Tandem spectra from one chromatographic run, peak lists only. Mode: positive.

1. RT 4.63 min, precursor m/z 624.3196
strong (>30%): 624.3195
medium (5-30%): 512.1971 568.2559 511.1959 455.1293 456.1335
weak (<5%): 338.1841 337.1818 280.1171 336.1789 454.1287 510.1826 281.1239 567.2615 272.2079 567.2358 225.0578 224.0512

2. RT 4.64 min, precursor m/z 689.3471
strong (>30%): 689.3421
medium (5-30%): 69.0481 629.3290 621.3097
weak (<5%): 629.3113 628.3126

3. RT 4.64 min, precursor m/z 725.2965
strong (>30%): 643.2941 725.2955
medium (5-30%): 684.2385 623.3271 624.3177
weak (<5%): 102.1326 684.2230 643.3437

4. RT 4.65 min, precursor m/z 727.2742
strong (>30%): 683.2772 645.3000
medium (5-30%): 683.3015 686.2289 686.2534 670.2076
weak (<5%): 686.2072

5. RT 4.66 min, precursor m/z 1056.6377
strong (>30%): 621.3117 638.3382
medium (5-30%): 1056.6477 565.2488 509.1807
weak (<5%): 666.3552 644.3038 453.1289

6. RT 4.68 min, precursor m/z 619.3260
strong (>30%): 565.2734 269.1306 431.1233 509.1754 431.1402

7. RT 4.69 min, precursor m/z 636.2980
strong (>30%): 621.3121 619.3127 621.2828
medium (5-30%): 509.1821 636.2960 563.2309 337.1630 522.9425 522.9734 453.1248 223.0466 619.2884 265.0962
weak (<5%): 535.0035 509.2057 337.1455

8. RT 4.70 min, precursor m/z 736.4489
strong (>30%): 736.4414 116.1436
medium (5-30%): 623.3163 621.3148
weak (<5%): 622.3199 676.2562 116.1069 734.0880 115.0902 74.0979 433.1471 622.3503 622.2964 621.2770 565.2626

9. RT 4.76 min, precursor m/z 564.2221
strong (>30%): 469.1494 313.0522 391.1026
medium (5-30%): 564.2183 197.0775 259.0915
weak (<5%): 409.1102 375.0753 253.0136 547.3309 529.8828

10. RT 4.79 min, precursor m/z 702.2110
strong (>30%): 702.2120 355.0706 371.1038 429.0915
medium (5-30%): 445.1194 341.0160 281.0526 223.0629 267.0004 667.1637 297.0865 207.0298
weak (<5%): 184.0752 693.4869 667.1902 644.2794 643.2969 651.1545

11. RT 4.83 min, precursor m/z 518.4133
strong (>30%): 518.4199 100.1126
medium (5-30%): 309.2807 458.2848 501.3483 500.4258 486.3522
weak (<5%): 483.2516 83.0884 325.2375 323.2172 313.2869 309.3026 500.3327 115.0560 460.3633 127.0911 113.0558

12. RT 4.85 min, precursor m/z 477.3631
strong (>30%): 477.3614
medium (5-30%): 59.0633 417.1658
weak (<5%): 59.0821 173.1151 460.2695 460.2877 378.2065 335.1742

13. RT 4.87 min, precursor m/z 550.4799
strong (>30%): 533.3811 533.4034 88.1132 490.2653
medium (5-30%): 438.1949 235.1327 253.1486 207.1428 165.0904 132.1456 494.2562 155.0737 533.3018 171.1329 295.0953 221.0867 381.1216
weak (<5%): 113.0573

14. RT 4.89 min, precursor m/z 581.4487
strong (>30%): 581.4519
medium (5-30%): 374.3318 373.3178 373.3354 59.0614
weak (<5%): 536.3515 521.1890 505.3900 59.0669 117.0662 59.0883 521.2679 59.0747

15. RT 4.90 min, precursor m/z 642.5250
strong (>30%): 625.4098
medium (5-30%): 105.0706 505.3521 385.2962
weak (<5%): 519.3349 607.3958 129.0549 642.5313 589.4844

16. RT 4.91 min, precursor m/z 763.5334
strong (>30%): 763.5402
medium (5-30%): 143.1532 755.0255 309.2809 227.2016 578.5311
weak (<5%): 703.2874 745.4812 710.4772 701.2565 467.3697 287.1519 745.5845 133.0885 139.1210 616.1720 336.2369 314.2824

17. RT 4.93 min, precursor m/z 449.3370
strong (>30%): 449.3321 59.0634

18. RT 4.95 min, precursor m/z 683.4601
strong (>30%): 683.4649
medium (5-30%): 623.3086 493.3825 59.0628
weak (<5%): 494.3967 410.2642 623.2651 409.2599 623.3237 563.3019 511.1949 567.2700 384.2516 623.3356 410.2863

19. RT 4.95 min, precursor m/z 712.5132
strong (>30%): 88.1154 595.4695 309.2834

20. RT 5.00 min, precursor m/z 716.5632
strong (>30%): 467.3767 383.2431 681.5211 716.5560 467.3606
medium (5-30%): 698.5070 309.2820 155.1069 282.2861 671.4249 639.4633 335.2668 337.2684
weak (<5%): 698.4789 698.5465 356.9753 698.5741 184.0747

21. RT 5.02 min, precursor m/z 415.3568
strong (>30%): 151.0752 205.1175 341.3100 191.1098
medium (5-30%): 88.1119 107.0844 355.1179 275.1890 149.0934
weak (<5%): 123.0809 115.0536

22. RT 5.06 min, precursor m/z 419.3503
strong (>30%): 419.3504 153.0543 149.0233
medium (5-30%): 275.1601 149.0405 71.0876
weak (<5%): 127.1486 141.0548 85.1029 125.0674 125.0548 401.3268 293.2189

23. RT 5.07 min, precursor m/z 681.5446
strong (>30%): 621.3095 681.5405
medium (5-30%): 639.3430 509.1703 498.4791 622.4704 59.0647 565.2193 331.1386 565.2567 509.1960 184.0753 453.1266 387.1888 639.3179 565.2847
weak (<5%): 223.0542 433.1708

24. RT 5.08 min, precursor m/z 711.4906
strong (>30%): 59.0644 88.1140

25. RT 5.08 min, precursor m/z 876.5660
strong (>30%): 599.5015
medium (5-30%): 876.5620 870.5728 791.4968 283.2631
weak (<5%): 133.0815

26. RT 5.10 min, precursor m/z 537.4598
strong (>30%): 537.4579 282.0468 59.0625 455.3075 463.3184 147.0591 281.0508
medium (5-30%): 504.1044 455.3313 416.0143 257.1063
weak (<5%): 202.0575

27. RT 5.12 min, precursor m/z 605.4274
strong (>30%): 398.3421 294.2786
medium (5-30%): 560.3682 545.3281
weak (<5%): 543.2003 117.0676 294.3003 560.3323 115.0560

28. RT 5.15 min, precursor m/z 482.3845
strong (>30%): 424.3335 482.3801
medium (5-30%): 447.3617
weak (<5%): 424.3055 59.0651

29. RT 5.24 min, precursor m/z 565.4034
strong (>30%): 565.3990
medium (5-30%): 203.1446 133.0647 220.1772 219.1664 211.1568 195.1194 347.1853 363.2685
weak (<5%): 271.2047 215.1502 133.1019 147.1152 191.1447 119.0898

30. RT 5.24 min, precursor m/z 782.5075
strong (>30%): 782.5141 747.5773
medium (5-30%): 564.3386 219.1755 346.1763 597.5016 776.5302 217.1545 132.1398 309.2845 729.6022 665.4708
weak (<5%): 260.1673 217.1685 724.5227 261.2162 339.2859 724.5558

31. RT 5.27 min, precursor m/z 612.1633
strong (>30%): 281.0507 355.0684 612.1649 297.0802
medium (5-30%): 223.0658 207.0294 371.1021 595.1525 265.0172 266.9965 299.0553 595.1229 373.0761
weak (<5%): 248.9833 355.1079 499.0863

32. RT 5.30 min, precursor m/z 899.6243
strong (>30%): 899.6167
weak (<5%): 726.5156 882.0364 864.6354 804.5684 309.2855 839.4476 309.2766 344.1954

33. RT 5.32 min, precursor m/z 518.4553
strong (>30%): 518.4582 88.1132
medium (5-30%): 431.3428
weak (<5%): 167.0674 431.3640

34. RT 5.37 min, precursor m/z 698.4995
strong (>30%): 698.4958
medium (5-30%): 653.4387 119.0860 519.3776
weak (<5%): 515.3718 653.4182 413.3297 362.2430 533.3466 696.2583 653.3905 239.2443 597.3265 635.4380

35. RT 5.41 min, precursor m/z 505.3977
strong (>30%): 59.0634 445.3808

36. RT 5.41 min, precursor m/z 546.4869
strong (>30%): 546.4911 100.1126
weak (<5%): 83.0909 323.1980

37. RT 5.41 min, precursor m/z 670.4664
strong (>30%): 653.4484 653.4258 119.0873
medium (5-30%): 385.2915 533.3705 515.3660 413.3302 355.0286
weak (<5%): 635.2935

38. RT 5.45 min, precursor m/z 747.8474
strong (>30%): 747.8403 184.0751 309.2787 742.1640
medium (5-30%): 689.5562 729.5964 125.0018 575.5068 309.2999
weak (<5%): 89.0619

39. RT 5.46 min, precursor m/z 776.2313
strong (>30%): 776.2299 355.0699 371.1017
medium (5-30%): 429.0881 281.0507 445.1171 341.0195 503.1060 741.1918 266.9982 223.0630 297.0819 519.1349
weak (<5%): 389.1159 415.0354 207.0319 326.9707 147.0647

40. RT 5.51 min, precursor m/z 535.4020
strong (>30%): 535.4007 207.1373
medium (5-30%): 398.0446 440.1274 253.1455 235.1292 88.1133
weak (<5%): 363.1728 475.2900 189.1267 235.1407 139.0732 89.1230 59.0627

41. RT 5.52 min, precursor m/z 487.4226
strong (>30%): 429.3725 165.0966
weak (<5%): 469.3595

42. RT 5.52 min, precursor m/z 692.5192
strong (>30%): 692.5267
medium (5-30%): 184.0714
weak (<5%): 124.9957

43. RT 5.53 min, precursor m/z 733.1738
strong (>30%): 733.1760 309.2795 184.0739
medium (5-30%): 265.2647 592.5073 89.0608 727.5258 679.4885
weak (<5%): 219.1314

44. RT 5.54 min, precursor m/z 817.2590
strong (>30%): 817.2664
medium (5-30%): 730.5298 800.5400 800.4921 645.4565 470.2390
weak (<5%): 363.3156 730.5669 363.2846 340.2967 59.0639 219.1769 781.5518 730.5059

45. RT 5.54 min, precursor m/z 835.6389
strong (>30%): 835.6274 650.5173
medium (5-30%): 649.5113 818.0588 800.6143 789.5364 283.2657 827.0600
weak (<5%): 753.5206 309.2823 827.0847 817.5947 309.2716 575.5067 715.4513 184.0763 782.5839 775.6425

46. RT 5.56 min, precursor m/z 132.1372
strong (>30%): 132.1393 86.0984
medium (5-30%): 114.1293 58.0678 90.0947 115.1380 115.0877
weak (<5%): 72.0832 73.0397 97.0793 100.1211 100.1100 55.0321 73.0892

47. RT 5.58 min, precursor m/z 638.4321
strong (>30%): 621.3099 638.4320
medium (5-30%): 509.1870 565.2429 88.1128 453.1233
weak (<5%): 279.1117 335.1790 271.2040 223.0459 241.0649

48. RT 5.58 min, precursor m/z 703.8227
strong (>30%): 184.0742 309.2805
medium (5-30%): 703.8316 124.9981 265.2572
weak (<5%): 133.0880 698.1324

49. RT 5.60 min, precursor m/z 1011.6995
strong (>30%): 1011.6984
medium (5-30%): 1003.1973 283.2658 309.2809
weak (<5%): 309.2639

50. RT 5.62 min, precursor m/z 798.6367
strong (>30%): 798.6282 483.3700 507.3676 745.5939 575.5004 763.6088
medium (5-30%): 489.3564 391.2811 453.3581 227.1290 613.5201 599.4882
weak (<5%): 711.4220 727.5908 639.4808 613.5391 313.2780 309.2799

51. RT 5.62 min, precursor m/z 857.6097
strong (>30%): 857.6130
medium (5-30%): 756.5558 429.3839 74.0994
weak (<5%): 813.5228 577.2607 849.0807 309.2785 797.5202 476.3222 413.2663 184.0741 283.2627 510.3890 756.5220

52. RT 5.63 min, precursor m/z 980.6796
strong (>30%): 980.6813
medium (5-30%): 309.2801 972.1702
weak (<5%): 972.6663 133.0844 807.5168 806.5093 784.5555 419.3179 415.3505 283.1761 265.1759 963.6121 219.1725 807.4816 353.3100 335.2911 177.1137

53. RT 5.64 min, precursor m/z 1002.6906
strong (>30%): 1002.6907
medium (5-30%): 309.2794 994.1726
weak (<5%): 994.2092 696.5272 994.1398 133.0855 353.3045 994.6894 310.2865 999.4866 815.5550 639.4558 608.3713 265.2603 564.4366 89.0623 463.2282

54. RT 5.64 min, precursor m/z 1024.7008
strong (>30%): 1024.7002
medium (5-30%): 1006.6635 520.5105 309.2796 1016.1943
weak (<5%): 264.2708 862.6188 538.5161 844.6071 502.5038 844.6373 682.5593 652.5059 744.2784 639.3640 490.4986 489.2772 133.0938

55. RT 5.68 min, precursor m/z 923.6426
strong (>30%): 923.6426
medium (5-30%): 309.2781 283.2642 915.1319
weak (<5%): 915.6311 133.0856 287.1483 463.2532 920.6880 331.1793 327.1922 265.1709 906.6226 177.1142 892.4546 89.0613 327.2900

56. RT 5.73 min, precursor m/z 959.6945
strong (>30%): 309.2785 951.1529 310.2833
medium (5-30%): 950.6544
weak (<5%): 133.0858 311.2820 177.1136 375.2011 956.5977 899.4995 925.5050 419.2315 951.6605 441.3613

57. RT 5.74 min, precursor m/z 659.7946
strong (>30%): 309.2780 659.7955
medium (5-30%): 564.4370 654.1213 265.2511
weak (<5%): 654.4789 177.1147 89.0620 133.0820 654.1323 310.2896 83.0910 654.0936 151.0914 95.0835

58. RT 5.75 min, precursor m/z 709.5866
strong (>30%): 709.5770
medium (5-30%): 650.5105 526.5206
weak (<5%): 184.0755 496.5082 186.0783 185.0783 502.4949

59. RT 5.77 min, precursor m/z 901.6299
strong (>30%): 901.6337
medium (5-30%): 309.2788 283.2647 893.1164
weak (<5%): 357.1843 415.2580 884.6153 133.0841 725.5389 309.1952 893.6335 841.4861 564.4705 547.3301 538.4413

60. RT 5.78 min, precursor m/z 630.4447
strong (>30%): 309.2766
medium (5-30%): 624.7803 133.0837
weak (<5%): 265.2477 129.0555

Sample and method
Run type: pooled QC
Method: positive ion mode
Project: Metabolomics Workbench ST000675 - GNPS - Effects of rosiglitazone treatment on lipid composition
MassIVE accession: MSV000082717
